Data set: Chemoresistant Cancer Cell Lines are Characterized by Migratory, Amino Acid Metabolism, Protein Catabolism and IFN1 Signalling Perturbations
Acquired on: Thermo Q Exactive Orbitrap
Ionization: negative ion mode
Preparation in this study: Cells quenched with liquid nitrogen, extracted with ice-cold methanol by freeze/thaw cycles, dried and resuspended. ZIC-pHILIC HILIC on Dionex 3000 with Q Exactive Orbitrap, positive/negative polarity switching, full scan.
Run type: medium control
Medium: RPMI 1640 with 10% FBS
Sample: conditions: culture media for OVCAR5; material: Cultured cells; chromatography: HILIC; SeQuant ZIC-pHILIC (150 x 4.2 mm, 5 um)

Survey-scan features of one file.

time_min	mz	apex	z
6.71	343.0035	2.0e5	-
6.72	805.3836	4.4e5	-
6.72	223.1310	3.9e5	-
6.72	848.6001	3.2e5	-
6.72	108.9960	2.8e5	-
6.72	564.5629	2.5e5	-
6.72	444.9331	2.0e5	-
6.74	128.9172	2.3e5	-
6.75	201.1296	2.0e6	-
6.75	201.1861	1.7e6	-
6.75	201.1072	4.6e5	-
6.75	105.9317	2.3e5	-
6.77	192.1441	1.8e6	-
6.77	743.4237	4.9e5	-
6.77	224.8787	4.7e5	-
6.77	569.5539	3.3e5	-
6.77	294.8120	3.2e5	-
6.77	176.0206	2.8e5	-
6.77	398.7158	2.3e5	-
6.78	565.5583	2.1e6	-
6.78	478.6237	1.4e6	-
6.78	223.8433	4.5e5	-
6.80	201.1340	1.7e6	-
6.80	456.6621	7.6e5	-
6.80	180.0336	3.2e5	-
6.80	201.0746	3.1e5	-
6.80	156.0665	2.6e5	-
6.80	248.8196	2.0e5	-
6.82	276.7739	3.3e5	-
6.82	280.7674	2.3e5	-
6.82	169.0981	2.3e5	-
6.83	248.5816	2.5e5	-
6.85	312.7760	1.1e6	-
6.85	137.0241	3.3e5	-
6.85	296.7805	2.7e5	-
6.85	648.4946	2.6e5	-
6.85	309.1728	2.3e5	-
6.86	399.7100	2.4e6	-
6.86	577.5756	6.8e5	-
6.86	262.8018	2.9e5	-
